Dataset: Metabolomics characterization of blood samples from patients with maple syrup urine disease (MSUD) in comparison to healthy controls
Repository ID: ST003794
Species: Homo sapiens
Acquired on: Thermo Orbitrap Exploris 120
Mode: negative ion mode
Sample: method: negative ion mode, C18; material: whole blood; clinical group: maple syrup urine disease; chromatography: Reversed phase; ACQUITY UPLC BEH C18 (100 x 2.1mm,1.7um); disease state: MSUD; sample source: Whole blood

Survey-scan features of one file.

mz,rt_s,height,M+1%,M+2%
225.0697,103,6.6e4,-,-
273.1708,103,5.8e4,-,-
140.9305,103,5.1e4,-,-
229.1445,103,2.7e5,-,-
313.1195,103,2.1e5,21,-
161.9136,103,1.9e5,-,-
182.0095,103,1.7e5,-,-
255.1139,103,1.3e5,-,-
235.9795,103,1.2e5,-,-
301.2022,103,9.8e4,-,-
301.1657,103,6.6e4,-,-
188.0717,103,6.6e4,-,-
331.1301,103,4.5e4,-,-
151.0401,103,4.5e4,-,-
613.2718,103,7.4e4,-,-
303.1450,103,6.2e4,-,-
284.1140,103,5.4e4,-,-
360.2392,103,4.3e4,-,-
78.9189,104,7.7e5,-,-
131.9443,104,4.0e5,-,-
514.3248,104,1.8e5,33,-
115.0765,104,1.4e5,-,-
299.1865,104,7.1e4,-,-
639.3434,104,6.8e4,-,-
511.3502,104,6.8e4,-,-
316.1669,104,5.0e4,-,-
569.2650,104,4.1e4,-,-
142.9249,104,7.6e5,-,-
207.0121,104,1.6e5,-,-
434.1967,104,1.1e5,27,-
185.0819,104,9.3e4,-,-
472.6613,104,5.1e4,-,-
460.1761,104,5.8e5,20,-
171.1027,104,5.0e5,-,-
203.0020,104,2.5e5,8,-
151.0225,104,4.6e4,-,-
492.1777,104,4.4e4,-,-
199.0252,104,4.0e4,-,-
213.0153,104,7.7e5,8,-
306.0766,104,2.6e5,12,-
696.3647,104,2.4e5,43,-
87.0087,104,8.3e4,-,-
627.4090,104,8.1e4,-,-
518.2180,104,8.0e4,-,-
312.9046,104,6.5e4,-,-
243.1238,104,6.3e4,-,-
476.2072,104,6.1e4,-,-
432.1811,104,6.0e4,-,-
581.2862,104,4.3e4,-,-
131.9443,105,5.1e5,-,-
120.0316,105,4.3e5,-,-
280.9762,105,1.8e5,-,-
228.1605,105,1.5e5,-,-
149.0608,105,8.0e4,-,-
233.8671,105,7.6e4,-,-
431.2288,105,7.3e4,-,-
117.0206,105,5.0e4,-,-
208.0615,105,7.4e5,14,-
164.0717,105,2.8e5,-,-
516.2023,105,1.6e5,24,-
159.1027,105,1.1e5,-,-
693.8680,105,9.4e4,88,-
211.0976,105,9.2e4,-,-
277.1558,105,8.8e4,-,-
155.0714,105,8.2e4,-,-
257.1395,105,5.5e4,-,-
809.4483,105,4.7e4,-,-
153.0557,105,4.7e4,-,-
685.2878,105,4.6e4,-,-
639.2461,105,4.6e4,-,-
241.1082,105,6.7e4,-,-
215.0019,105,5.0e4,-,-
239.0925,105,4.5e4,-,-
299.1501,105,4.4e4,-,-
211.9292,105,4.1e4,-,-
315.1814,105,1.1e5,34,-
201.1133,105,6.2e4,-,-
151.0225,105,5.1e4,-,-
162.9339,106,4.1e5,-,-
243.1602,106,4.0e5,14,-
206.0330,106,4.2e4,-,-
221.0819,106,5.2e5,12,-
89.0244,106,4.1e5,5,-
185.1183,106,1.3e5,-,-
135.0451,106,6.9e4,-,-
207.0518,106,5.5e4,-,-
385.2232,106,5.4e4,-,-
253.0718,106,4.7e4,-,-
244.9854,106,4.6e4,-,-
131.9443,106,5.8e5,-,-
217.0176,106,1.8e5,-,-
297.1707,106,7.4e4,-,-
213.0225,106,5.5e4,-,-
283.1552,106,4.1e4,-,-
174.0242,107,9.8e4,-,-
317.1607,107,5.4e4,-,-
118.9268,107,4.7e4,-,-
347.2075,107,4.5e4,-,-
285.1344,107,4.5e4,-,-
224.0928,107,1.6e5,-,-
254.6229,107,7.9e4,-,-
229.9425,107,7.4e4,-,-
206.9467,107,5.3e4,-,-
99.0451,107,7.9e4,-,-
241.1445,107,7.4e4,-,-
201.1496,107,6.1e4,-,-
197.1183,107,4.9e4,-,-
98.9392,108,2.9e5,-,-
99.9257,108,1.2e5,-,-
301.2022,108,1.0e5,31,-
357.1555,108,8.4e4,-,-
401.2181,108,5.6e4,-,-
342.1014,108,4.6e4,-,-
173.9548,108,3.8e5,-,-
141.9286,108,2.0e5,-,-
201.9516,108,8.5e4,-,-
113.0608,108,5.0e4,-,-
213.0408,108,4.9e4,-,-
313.1195,108,7.3e5,20,-
297.1344,108,1.9e5,19,-
206.9408,108,9.4e4,-,-
343.1398,108,5.5e4,-,-
218.9861,108,5.0e4,-,-
311.6660,108,4.5e4,-,-
78.9189,108,7.8e5,-,-
120.0316,108,4.3e5,-,-
202.9498,108,1.4e5,-,-
138.0197,108,1.1e5,-,-
385.9642,108,5.4e4,-,-
206.9466,108,5.3e4,-,-
127.0013,109,3.3e5,-,-
182.9886,109,8.4e4,-,-
263.6282,109,4.1e4,-,-
131.9443,109,6.6e5,-,-
169.0870,109,1.9e5,-,-
369.2282,109,7.5e4,-,-
601.3231,109,7.0e4,-,-
327.2178,109,6.5e4,-,-
202.0905,109,4.4e4,-,-
199.1340,109,3.5e5,12,-
257.1759,109,3.4e5,15,-
136.0404,109,1.4e5,-,-
160.9314,109,1.0e5,-,-
165.0408,109,9.0e4,-,-
329.1971,109,5.1e4,-,-
223.0284,109,4.7e4,-,-
129.0921,109,4.4e4,-,-
216.1064,109,4.1e4,-,-
163.0399,109,4.1e4,-,-
259.1122,109,2.2e5,12,-
287.2228,109,1.4e5,-,-
189.0362,109,5.8e4,-,-
205.9425,110,3.4e5,-,-
329.2335,110,2.0e5,22,-
213.1496,110,1.7e5,-,-
303.9612,110,9.4e4,-,-
500.2076,110,5.5e4,-,-
222.0772,110,4.1e4,-,-
173.0278,110,4.0e4,-,-
128.9497,110,2.9e5,-,-
165.0921,110,2.1e5,-,-
236.0963,110,8.4e4,-,-
287.1865,110,5.9e4,-,-
839.4222,110,5.3e4,-,-
215.1653,110,2.2e5,-,-
253.1446,110,1.3e5,21,-
631.2412,110,6.1e4,-,-
209.1547,110,4.8e4,-,-
202.9478,111,1.0e5,-,-
244.9081,111,8.7e4,-,-
924.4748,111,6.0e4,133,-
312.9730,111,1.3e5,-,-
246.9052,111,8.9e4,-,-
329.1144,111,5.6e4,-,-
114.9363,111,5.3e4,-,-
150.0019,111,4.1e4,-,-
268.9830,111,1.2e5,-,-
255.6307,111,5.9e4,-,-
341.1968,111,4.5e4,-,-
491.1380,111,4.5e4,-,-
269.1395,111,4.4e4,-,-
367.2126,111,6.3e4,-,-
206.9466,111,5.9e4,-,-
188.0398,111,5.4e4,-,-
367.1585,112,2.1e5,20,-
271.1089,112,1.4e5,-,-
343.2127,112,6.8e4,-,-
343.1299,112,5.6e4,-,-
227.0566,112,4.3e4,-,-
274.8764,112,4.2e4,-,-
98.9392,112,4.0e5,-,-
262.0381,112,2.3e5,-,-
271.1915,112,2.1e5,15,-
187.1340,112,1.8e5,-,-
493.1536,112,7.4e4,-,-
287.1501,112,4.7e4,-,-
263.0344,112,1.6e5,-,-
353.2334,112,5.7e4,-,-
260.0454,112,5.3e4,-,-
118.9268,112,5.0e4,-,-
325.1294,112,5.0e4,-,-
261.0418,112,1.4e5,-,-
267.1238,112,1.1e5,-,-
165.0557,112,7.7e4,-,-
302.9633,112,7.3e4,-,-
270.2075,112,5.9e4,-,-
117.0206,112,5.2e4,-,-
331.1763,112,4.4e4,-,-
239.0673,113,1.2e5,-,-
131.9474,113,7.3e4,-,-
219.9582,113,5.6e4,-,-
217.9617,113,2.5e5,-,-
229.1809,113,1.0e5,-,-
143.1078,113,9.8e4,-,-
339.1449,113,9.1e4,-,-
469.1362,113,8.7e4,-,-
251.0959,113,7.0e4,-,-
206.9464,113,5.5e4,-,-
269.1759,113,4.2e4,-,-
198.8644,113,3.9e5,-,-
318.9799,113,3.4e5,-,-
362.9696,113,3.2e5,-,-
234.0643,113,1.6e5,32,-
388.9093,113,5.5e4,-,-
597.2358,113,4.6e4,-,-
192.0347,113,4.0e4,-,-
293.1759,114,6.0e5,20,-
120.0316,114,4.0e5,-,-
270.8620,114,6.8e4,-,-
122.0234,114,5.2e4,-,-
295.1551,114,5.1e4,-,-
393.1013,114,4.1e4,-,-
369.1741,114,1.4e5,32,-
283.1915,114,7.3e4,-,-
541.9452,114,6.4e4,-,-
167.1078,114,5.4e4,-,-
267.1602,114,4.5e4,-,-
284.8777,114,2.0e5,-,-
541.2049,114,9.1e4,-,-
394.9759,114,7.8e4,-,-
309.1708,114,5.3e4,-,-
505.1338,114,4.2e4,-,-
173.9548,115,5.0e5,-,-
483.1518,115,4.1e5,19,10
164.0717,115,2.0e5,-,-
540.9447,115,1.7e5,-,-
496.9379,115,7.5e4,-,-
199.8646,115,6.3e4,-,-
145.0293,115,4.4e4,-,-
149.0482,115,4.1e4,-,-
192.0666,115,5.8e5,-,-
198.8644,115,4.4e5,-,-
128.9497,115,3.4e5,-,-
417.1557,115,1.2e5,26,-
351.2177,115,1.1e5,-,-
385.1324,115,1.0e5,-,-
249.1496,115,8.9e4,-,-
401.1481,115,6.2e4,-,-
214.8593,115,5.8e4,-,-
161.9378,115,5.3e4,-,-
350.9400,115,5.2e4,-,-
161.9433,115,4.9e4,-,-
404.1224,115,4.5e4,-,-
89.0244,115,4.6e5,-,-
227.1653,115,1.9e5,24,-
307.1890,115,1.5e5,-,-
217.8539,115,1.5e5,-,-
680.0357,115,1.2e5,-,-
233.0431,115,9.9e4,-,-
478.1984,115,9.8e4,31,-
495.1519,115,6.8e4,-,-
673.1866,115,6.6e4,-,-
666.0205,115,6.5e4,-,-
581.2407,115,6.2e4,-,-
323.1631,115,4.9e4,-,-
117.0205,115,4.1e4,-,-
412.9666,115,5.9e5,11,-
368.9766,115,3.7e5,-,-
239.1289,115,1.9e5,-,-
284.2232,115,1.2e5,-,-
247.0722,115,9.8e4,-,-
242.0701,115,7.2e4,-,-
209.1183,115,5.5e4,-,-
225.1497,115,4.1e4,-,-
216.8538,116,5.2e5,-,-
477.1769,116,9.6e4,-,-
260.8607,116,7.7e4,-,-
309.2072,116,6.4e4,-,-
195.1390,116,5.5e4,-,-
463.1612,116,5.1e4,-,-
232.9738,116,4.8e4,-,-
128.9497,116,4.7e5,-,-
98.9392,116,4.6e5,-,-
243.1966,116,3.5e5,16,-
160.9388,116,2.9e5,-,-
519.1493,116,2.9e5,30,-
228.8750,116,2.6e5,-,-
162.0560,116,1.8e5,-,-
162.9138,116,1.2e5,-,-
193.0870,116,9.1e4,-,-
538.9489,116,8.5e4,-,-
655.1458,116,7.4e4,-,-
614.1058,116,5.8e4,-,-
547.0598,116,4.6e4,-,-
191.0348,116,4.5e4,-,-
199.8511,116,4.1e4,-,-
447.1345,117,6.3e5,20,-
144.9235,117,3.6e5,-,-
420.8741,117,8.9e4,-,-
222.8408,117,8.2e4,-,-
745.2252,117,7.2e4,41,-
318.9544,117,7.2e4,-,-
206.9409,117,7.0e4,-,-
243.9581,117,6.9e4,-,-
283.1102,117,6.9e4,-,-
144.9406,117,5.0e4,-,-
134.0108,117,4.7e4,-,-
234.8200,117,4.6e4,-,-
171.9603,117,4.2e4,-,-
555.2205,117,5.7e5,32,7
249.0779,117,3.6e5,39,-
277.1809,117,1.7e5,-,-
276.0538,117,1.6e5,-,-
535.1232,117,8.9e4,-,-
320.0608,117,6.7e4,-,-
157.9010,117,4.7e4,-,-
205.0503,117,4.3e4,-,-
231.8696,117,6.2e5,-,-
157.1234,117,5.8e5,10,-
120.0316,117,4.9e5,-,-
198.8644,117,4.7e5,-,-
223.0284,117,3.7e5,-,-
136.8917,117,2.9e5,-,-
445.1870,117,2.4e5,-,-
162.0560,117,1.6e5,-,-
240.0592,117,1.4e5,-,-
224.0280,117,7.3e4,-,-
539.9488,117,6.8e4,-,-
132.9002,117,6.3e4,-,-
130.9470,117,6.3e4,-,-
431.1712,117,6.3e4,-,-
169.1234,117,5.8e4,-,-
449.1500,117,5.4e4,-,-
259.8645,117,5.1e4,-,-
108.0316,117,4.1e4,-,-
218.9581,117,5.1e5,-,-
202.8571,117,2.8e5,-,-
172.9567,117,1.3e5,-,-
188.9668,117,1.2e5,-,-
132.9235,117,7.9e4,-,-
241.0564,117,7.8e4,-,-
206.9467,117,5.2e4,-,-
371.2439,117,4.9e4,-,-
225.0252,117,4.3e4,-,-
301.1657,117,4.2e4,-,-
421.8744,117,4.1e4,-,-
176.9498,118,1.0e5,-,-
462.9634,118,9.9e4,-,-
418.9734,118,6.3e4,-,-
176.0591,118,5.4e4,-,-
137.8918,118,4.5e4,-,-
89.0244,118,4.3e5,-,-
511.1830,118,1.9e5,31,-
135.8948,118,1.1e5,-,-
313.8531,118,7.4e4,-,-
255.0879,118,4.2e5,24,-
198.9043,118,1.7e5,-,-
223.1340,118,1.4e5,-,-
299.2229,118,1.0e5,-,-
256.0857,118,8.3e4,-,-
295.1089,118,7.6e4,-,-
306.0452,118,6.0e4,-,-
327.1352,118,5.3e4,-,-
237.1496,118,4.2e4,-,-
198.8644,118,4.7e5,-,-
98.9392,118,4.5e5,-,-
116.9209,118,2.0e5,-,-
215.1652,118,2.0e5,-,-
177.0555,118,6.5e4,-,-
461.1818,118,6.3e4,-,-
285.8778,118,5.9e4,-,-
253.1810,118,5.1e4,-,-
203.8574,118,5.0e4,-,-
476.9789,118,4.9e4,-,-
249.8920,118,4.7e4,-,-
311.2229,119,7.4e5,20,-
247.8923,119,1.6e5,-,-
232.8676,119,1.5e5,-,-
291.0659,119,6.1e4,-,-
279.1966,119,4.9e4,-,-
320.9488,119,7.0e5,-,-
99.9258,119,1.8e5,-,-
262.8957,119,7.5e4,-,-
569.2363,119,6.4e4,-,-
159.9192,119,6.2e4,-,-
392.9767,119,4.2e4,-,-
162.0560,119,2.0e5,-,-
448.3070,119,1.9e5,-,-
257.2122,119,1.7e5,-,-
191.1078,119,7.0e4,-,-
